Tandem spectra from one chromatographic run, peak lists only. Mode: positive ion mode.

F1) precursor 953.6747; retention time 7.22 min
759.6354; 100 | 953.6624; 23 | 184.0730; 16

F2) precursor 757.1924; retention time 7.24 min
184.0754; 100 | 616.5778; 8 | 615.5760; 8 | 574.5173; 7 | 185.0687; 4

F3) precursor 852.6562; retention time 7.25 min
794.6031; 100 | 184.0737; 11

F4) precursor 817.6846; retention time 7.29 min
759.6324; 100 | 184.0732; 28

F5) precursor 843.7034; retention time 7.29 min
785.6484; 100 | 184.0730; 19 | 843.6937; 17

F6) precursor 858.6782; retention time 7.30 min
800.6097; 100 | 184.0722; 13

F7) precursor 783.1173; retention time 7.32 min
184.0735; 100 | 642.5455; 32 | 599.5537; 11 | 760.5991; 8 | 185.0788; 7 | 337.2814; 7 | 781.6085; 5 | 780.5447; 5 | 742.5317; 5 | 641.5526; 5 | 355.3202; 5 | 339.2944; 4 | 337.2574; 4 | 641.5232; 4 | 724.5552; 3

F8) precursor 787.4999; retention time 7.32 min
184.0741; 100 | 185.0771; 32 | 186.0780; 11 | 769.6472; 6 | 785.1209; 4 | 125.0004; 3

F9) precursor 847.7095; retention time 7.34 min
789.6167; 100 | 184.0742; 12 | 788.6147; 9

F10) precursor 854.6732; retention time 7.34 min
796.6189; 100 | 854.6698; 16 | 184.0742; 12

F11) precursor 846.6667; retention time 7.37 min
788.6118; 100 | 184.0730; 13

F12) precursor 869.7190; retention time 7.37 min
811.6645; 100 | 184.0732; 19 | 869.7119; 15

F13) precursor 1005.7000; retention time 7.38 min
811.6636; 100 | 1005.6852; 24 | 184.0723; 13 | 811.5880; 4

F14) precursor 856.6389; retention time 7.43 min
856.6399; 100 | 184.0731; 13 | 798.6304; 11 | 853.8891; 1

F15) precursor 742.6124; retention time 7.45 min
469.3536; 100 | 184.0741; 66 | 707.5804; 48 | 551.5013; 47 | 724.6282; 34 | 601.5183; 30 | 699.4964; 20 | 213.1139; 19 | 579.5333; 10 | 724.6623; 9 | 441.3137; 8 | 725.6122; 7 | 587.5372; 6 | 406.2992; 6 | 707.5148; 6 | 337.2714; 5 | 164.0079; 5 | 579.5566; 5 | 725.5724; 4 | 627.5327; 4 | 497.3685; 4 | 455.3225; 4

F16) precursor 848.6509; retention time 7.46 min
848.6496; 100 | 184.0741; 18 | 790.6215; 17 | 789.6136; 3 | 845.9286; 1

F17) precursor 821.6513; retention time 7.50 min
821.6432; 100 | 762.5745; 23 | 638.5820; 12 | 763.6011; 7 | 184.0738; 2 | 680.5710; 1

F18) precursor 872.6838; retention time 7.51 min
814.6288; 100 | 872.6725; 25 | 184.0738; 10

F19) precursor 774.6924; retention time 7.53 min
184.0742; 100 | 185.0770; 23 | 756.6412; 8 | 772.1680; 5 | 125.0006; 3

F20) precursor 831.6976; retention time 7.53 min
831.6901; 100 | 773.6492; 84 | 184.0739; 36

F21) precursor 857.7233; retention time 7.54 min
799.6575; 100 | 184.0741; 16 | 797.6398; 3 | 798.6358; 2

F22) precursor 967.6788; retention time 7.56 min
773.6507; 100 | 967.6835; 24 | 184.0725; 15

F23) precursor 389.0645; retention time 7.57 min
195.0365; 100 | 116.9689; 26 | 371.0529; 21 | 389.0660; 7 | 134.9792; 4

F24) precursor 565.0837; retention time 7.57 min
371.0543; 100 | 195.0370; 24 | 329.0087; 10 | 565.0828; 8 | 268.9526; 4 | 353.0440; 4 | 116.9695; 3 | 310.9936; 2

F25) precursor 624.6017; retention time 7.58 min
624.5997; 100 | 59.0635; 14 | 589.5084; 12 | 237.0844; 9 | 195.0351; 7 | 371.0528; 5 | 407.3129; 2 | 607.4929; 2 | 589.6077; 2 | 372.0605; 2 | 606.5906; 2 | 340.2924; 2 | 325.2377; 2 | 548.5112; 2 | 339.2824; 1 | 431.1122; 1 | 326.2731; 1 | 622.5955; 1 | 588.6050; 1 | 548.5444; 1 | 133.0897; 1 | 264.2648; 1

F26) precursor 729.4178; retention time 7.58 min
427.2511; 100 | 337.2717; 36 | 338.2791; 30 | 184.0728; 21 | 393.2976; 17 | 569.3304; 17 | 588.5211; 15 | 339.2933; 13 | 729.4075; 13 | 285.1711; 12 | 588.5558; 11 | 392.2843; 9 | 712.4866; 9 | 340.2883; 8 | 449.0120; 8 | 392.2994; 8 | 569.3077; 6 | 261.0751; 5 | 694.4706; 5 | 587.5260; 5 | 247.0663; 4 | 417.3097; 4

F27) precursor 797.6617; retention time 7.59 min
656.5670; 100 | 184.0738; 46 | 738.5646; 28 | 795.6321; 14 | 773.6556; 10 | 614.5729; 10 | 185.0757; 5 | 655.5637; 5 | 370.3382; 5 | 736.5672; 5 | 369.3372; 4 | 737.5646; 4 | 795.0761; 3 | 762.5825; 3 | 638.5826; 2

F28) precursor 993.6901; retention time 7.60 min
799.6670; 100 | 993.6917; 24 | 184.0737; 14

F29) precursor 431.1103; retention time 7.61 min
237.0836; 100 | 195.0367; 67 | 116.9682; 19 | 431.1125; 12 | 134.9812; 4

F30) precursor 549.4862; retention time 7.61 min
549.4887; 100 | 121.0965; 1

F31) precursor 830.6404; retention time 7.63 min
772.6193; 100 | 184.0737; 20 | 770.6030; 4

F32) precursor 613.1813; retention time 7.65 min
613.1776; 100 | 358.0683; 15 | 356.0696; 12 | 357.0675; 12 | 578.5135; 8 | 448.9912; 5 | 355.0710; 4 | 222.0864; 4 | 266.9990; 3 | 221.0853; 3 | 580.1293; 3 | 223.0812; 3 | 315.2825; 3 | 268.9973; 3 | 282.0513; 3 | 403.9830; 2 | 577.4995; 2 | 339.2831; 2 | 283.0498; 2 | 284.0544; 2 | 402.9801; 2 | 147.0688; 2

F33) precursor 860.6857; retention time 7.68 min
802.6311; 100 | 184.0726; 11 | 666.4644; 6 | 801.6667; 2

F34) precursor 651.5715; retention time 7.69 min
651.5643; 100 | 59.0627; 33 | 534.5270; 10

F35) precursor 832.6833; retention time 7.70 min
774.6332; 100 | 184.0732; 15 | 612.6113; 2

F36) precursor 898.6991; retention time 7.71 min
840.6429; 100 | 184.0740; 12 | 838.6288; 2 | 874.6459; 2

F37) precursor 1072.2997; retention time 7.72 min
1072.2947; 100 | 355.0707; 15 | 371.1022; 12 | 1037.2714; 10 | 445.1188; 9 | 429.0877; 9 | 503.1043; 4 | 281.0535; 3 | 341.0167; 2 | 519.1418; 2 | 266.9987; 2 | 297.0824; 1 | 878.6633; 1 | 415.0382; 1 | 1037.3447; 1 | 577.1339; 1 | 1021.2313; 1 | 223.0611; 1 | 1012.5883; 1 | 324.9807; 1 | 299.0610; 1 | 326.9725; 1

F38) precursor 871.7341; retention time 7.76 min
813.6793; 100 | 184.0737; 19 | 871.7340; 13

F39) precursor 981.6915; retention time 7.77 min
787.6654; 100 | 981.6921; 19 | 184.0735; 15

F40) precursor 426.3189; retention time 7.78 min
426.3167; 100 | 162.9466; 16 | 417.3155; 14 | 264.2661; 13 | 222.0224; 5 | 180.9578; 4 | 396.7862; 2 | 240.0293; 2 | 136.9290; 2 | 118.9188; 2 | 184.0712; 1 | 86.0983; 1 | 307.2023; 1 | 294.1975; 1 | 409.3704; 1 | 265.2620; 1 | 402.3250; 1 | 383.1647; 1 | 104.1053; 1 | 79.0593; 1 | 404.3159; 1 | 404.3303; 1

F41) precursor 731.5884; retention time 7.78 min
339.2893; 100 | 340.2935; 95 | 590.5569; 68 | 392.2908; 47 | 393.2934; 42 | 184.0713; 12 | 463.3068; 8 | 589.5496; 6 | 307.3167; 5 | 295.3138; 4 | 466.3417; 4 | 713.5825; 4 | 135.1174; 3 | 308.3005; 3 | 247.2468; 3 | 462.3020; 3 | 307.2837; 3 | 537.4838; 2 | 248.2531; 2 | 589.5751; 2

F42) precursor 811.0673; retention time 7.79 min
751.5748; 100 | 627.5774; 85 | 184.0737; 31 | 752.5743; 17 | 750.5648; 10 | 626.5760; 9 | 628.5936; 7 | 787.6549; 6 | 626.6006; 4 | 751.6392; 3 | 750.5986; 3 | 776.5651; 2 | 809.0380; 2 | 587.5844; 2 | 146.9833; 2 | 749.1784; 2 | 185.0795; 2 | 808.5634; 2 | 652.5859; 2

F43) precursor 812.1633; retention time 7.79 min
184.0730; 100 | 809.6465; 93 | 810.6503; 75 | 787.6667; 60 | 788.6719; 51 | 812.1675; 19 | 751.5773; 19 | 777.5939; 16 | 752.5844; 16 | 652.6053; 12 | 750.5858; 12 | 627.5948; 11 | 776.5763; 11 | 776.6048; 10 | 628.5917; 10 | 626.5776; 9 | 753.5425; 7 | 750.5563; 7 | 185.0768; 6 | 653.6135; 4 | 629.6009; 4 | 653.5882; 4

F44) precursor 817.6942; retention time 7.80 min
184.0732; 100 | 759.5658; 62 | 185.0755; 17 | 186.0768; 10 | 799.6667; 5 | 800.6569; 4 | 758.5703; 4 | 782.6356; 4 | 813.6824; 3 | 815.0677; 3

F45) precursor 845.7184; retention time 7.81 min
787.6611; 100 | 184.0731; 20 | 845.7145; 13

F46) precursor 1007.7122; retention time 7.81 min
813.6823; 100 | 1007.7073; 21 | 184.0729; 13

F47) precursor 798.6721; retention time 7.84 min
184.0730; 100 | 787.6653; 83 | 780.6612; 32 | 750.5711; 29 | 411.0456; 16 | 626.5840; 15 | 657.5792; 14 | 788.6721; 13 | 407.3125; 12 | 618.6053; 11 | 217.0172; 9 | 605.0716; 6 | 263.2534; 4 | 392.2931; 4 | 262.2539; 3 | 487.2833; 3

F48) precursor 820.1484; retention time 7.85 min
820.1468; 100 | 762.5948; 8 | 184.0726; 5 | 790.6160; 5 | 761.5803; 5 | 604.6038; 3 | 612.6064; 2 | 630.6225; 2 | 613.6100; 1 | 605.6174; 1 | 817.5174; 1 | 760.6096; 1 | 636.6230; 1 | 587.5926; 1 | 586.5794; 1 | 803.5689; 1 | 631.6154; 1 | 586.5986; 1 | 790.1108; 1 | 631.5910; 1 | 791.1141; 1 | 185.0768; 1

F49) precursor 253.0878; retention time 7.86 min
195.0359; 100 | 116.9681; 66 | 59.0631; 37 | 253.0897; 11 | 134.9785; 5 | 88.9376; 2 | 114.9526; 2 | 152.9879; 2

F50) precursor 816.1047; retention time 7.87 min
184.0738; 100 | 185.0768; 23 | 186.0777; 9 | 758.5729; 4 | 797.6749; 4 | 816.1136; 4 | 125.0001; 3 | 813.0750; 3

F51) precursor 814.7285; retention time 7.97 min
184.0742; 100 | 185.0767; 28 | 796.6722; 15 | 812.0743; 7 | 125.0007; 4

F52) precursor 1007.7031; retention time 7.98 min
813.6821; 100 | 1007.7072; 24 | 184.0730; 13

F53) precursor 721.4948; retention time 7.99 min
580.5364; 100 | 313.2715; 83 | 339.2922; 74 | 577.5101; 59 | 59.0620; 24 | 184.0704; 16 | 704.4999; 12 | 59.0703; 8 | 580.9778; 8 | 580.5659; 8 | 257.2441; 7 | 247.2446; 7 | 580.4863; 5

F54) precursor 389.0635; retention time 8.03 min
195.0365; 100 | 116.9686; 29 | 371.0549; 20 | 389.0676; 6 | 134.9779; 4

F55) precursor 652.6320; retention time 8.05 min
652.6313; 100 | 634.6070; 15 | 59.0634; 15 | 355.3228; 6 | 337.2783; 5 | 617.5412; 5 | 576.5733; 5 | 252.2757; 2 | 264.2647; 2 | 576.5499; 2 | 594.5667; 2 | 616.6102; 2 | 604.5901; 2 | 519.4600; 1 | 491.3924; 1 | 650.5642; 1 | 353.2627; 1 | 236.2356; 1 | 650.5156; 1 | 266.2517; 1 | 435.3571; 1 | 616.5813; 1

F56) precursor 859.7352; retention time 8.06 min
801.6812; 100 | 184.0732; 19 | 859.7290; 18

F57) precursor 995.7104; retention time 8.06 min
801.6809; 100 | 995.7115; 21 | 184.0736; 14

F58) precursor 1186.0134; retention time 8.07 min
617.5092; 100 | 591.4940; 44 | 1186.0070; 41

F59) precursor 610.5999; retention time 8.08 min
575.5010; 100 | 610.6080; 54 | 337.2770; 54 | 59.0637; 32 | 313.2683; 32 | 575.5372; 16 | 339.2944; 10 | 575.4633; 10 | 339.2716; 7 | 311.2964; 7 | 283.2715; 7 | 580.3149; 3

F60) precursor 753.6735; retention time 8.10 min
753.6636; 100 | 693.4956; 64 | 633.4750; 19 | 321.2101; 11 | 59.0634; 8 | 694.4951; 7 | 362.2744; 4 | 392.2893; 3 | 361.2659; 3 | 295.1950; 2 | 393.2926; 2 | 612.5334; 2 | 377.2393; 2 | 564.4675; 2 | 339.2193; 1 | 691.4280; 1 | 612.5598; 1

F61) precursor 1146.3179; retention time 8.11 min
1146.3171; 100 | 371.1009; 13 | 355.0693; 12 | 429.0898; 11 | 1111.2808; 10 | 445.1208; 9 | 503.1040; 3 | 281.0539; 3 | 341.0199; 2 | 823.6646; 2 | 519.1294; 1 | 835.6655; 1 | 848.6746; 1 | 519.1574; 1 | 221.0826; 1 | 551.6465; 1 | 551.6307; 1 | 577.1268; 1 | 297.0803; 1 | 223.0642; 1 | 550.6302; 1 | 267.0009; 1

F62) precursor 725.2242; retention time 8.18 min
725.2293; 100 | 643.5261; 28 | 621.0327; 17 | 427.0081; 16 | 603.0307; 14 | 59.0633; 12 | 621.0564; 8 | 665.5179; 4 | 666.4995; 4 | 448.9948; 3 | 637.0397; 3 | 445.0092; 3 | 542.4962; 3 | 664.9893; 3 | 643.5983; 2 | 643.5728; 2 | 665.0370; 2 | 502.4050; 2 | 621.0729; 2 | 578.5115; 2 | 451.3713; 2 | 454.3582; 1

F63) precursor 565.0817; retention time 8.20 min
371.0554; 100 | 195.0357; 29 | 329.0061; 11 | 565.0852; 8 | 310.9956; 6 | 268.9467; 3 | 116.9690; 3 | 353.0394; 2

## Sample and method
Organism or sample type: Homo sapiens
This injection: clinical group: healthy control; method: positive mode QTOF; material: fasted plasma
Dataset: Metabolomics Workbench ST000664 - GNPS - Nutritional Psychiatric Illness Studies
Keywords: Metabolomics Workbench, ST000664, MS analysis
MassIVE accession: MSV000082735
